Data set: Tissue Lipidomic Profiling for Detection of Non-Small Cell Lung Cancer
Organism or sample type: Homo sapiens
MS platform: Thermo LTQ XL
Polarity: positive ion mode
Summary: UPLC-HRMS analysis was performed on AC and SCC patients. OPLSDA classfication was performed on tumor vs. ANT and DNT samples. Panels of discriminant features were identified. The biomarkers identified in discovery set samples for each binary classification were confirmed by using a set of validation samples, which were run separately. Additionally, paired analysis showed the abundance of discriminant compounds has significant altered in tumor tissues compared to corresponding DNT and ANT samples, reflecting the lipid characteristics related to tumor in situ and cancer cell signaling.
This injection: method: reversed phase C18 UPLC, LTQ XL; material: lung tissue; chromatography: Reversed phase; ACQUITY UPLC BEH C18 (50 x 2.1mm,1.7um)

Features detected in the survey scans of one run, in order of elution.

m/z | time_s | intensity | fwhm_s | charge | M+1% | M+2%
817.7115 | 967 | 4.0e5 | 7 | - | - | -
918.7568 | 969 | 1.5e6 | 8 | 1 | 61 | -
968.7721 | 969 | 7.0e5 | 5 | 1 | 63 | -
946.7864 | 969 | 2.4e5 | 6 | 1 | 57 | 19
842.7249 | 972 | 8.9e5 | 11 | 1 | 66 | -
121.1220 | 973 | 1.2e6 | 4 | - | - | -
678.6761 | 973 | 2.7e5 | 6 | 1 | 40 | 6
868.7421 | 974 | 3.1e6 | 13 | 1 | 57 | -
894.7567 | 975 | 1.6e7 | 8 | 1 | 63 | 22
880.7214 | 975 | 1.5e7 | 6 | 1 | 65 | 21
121.1220 | 975 | 1.4e6 | 6 | - | - | -
908.7498 | 976 | 1.5e6 | 8 | 1 | 60 | 15
923.7895 | 976 | 1.0e6 | 12 | 1 | 22 | 5
944.7715 | 977 | 2.3e6 | 7 | 1 | 63 | -
102.1272 | 977 | 5.9e5 | 4 | - | - | -
102.1272 | 981 | 5.4e5 | 41 | - | - | -
102.1273 | 982 | 5.6e5 | 5 | - | - | -
102.3095 | 982 | 3.2e5 | 4 | - | - | -
121.1220 | 983 | 1.3e6 | 5 | - | - | -
920.7726 | 984 | 6.1e6 | 8 | 1 | 64 | 28
948.8014 | 984 | 1.0e6 | 5 | 1 | 60 | 12
996.8020 | 984 | 4.0e5 | 5 | 1 | 62 | -
766.6923 | 985 | 3.3e5 | 6 | 1 | 40 | 8
970.7856 | 985 | 3.1e5 | 13 | 1 | 67 | -
792.7086 | 986 | 6.2e5 | 6 | 1 | 39 | 8
818.7248 | 987 | 1.1e6 | 7 | 1 | 49 | 8
844.7415 | 989 | 5.7e6 | 9 | 1 | 57 | 15
896.7729 | 991 | 4.5e7 | 9 | 1 | 63 | 22
925.8048 | 991 | 1.8e6 | 10 | 1 | 25 | 5
870.7576 | 992 | 1.6e7 | 13 | 1 | 61 | 19
1491.0071 | 992 | 4.4e5 | 13 | 1 | 86 | -
121.1220 | 993 | 1.5e6 | 11 | - | - | -
972.8012 | 993 | 6.3e5 | 9 | 1 | 57 | -
921.7745 | 995 | 2.8e6 | 8 | - | - | -
946.7867 | 995 | 2.3e6 | 8 | 1 | 71 | -
102.3095 | 996 | 2.5e5 | 8 | - | - | -
1467.0111 | 998 | 5.9e6 | 15 | 1 | 88 | 40
102.5332 | 998 | 4.5e5 | 5 | - | - | -
163.0039 | 998 | 3.6e5 | 13 | - | - | -
163.1153 | 998 | 3.1e5 | 13 | - | - | -
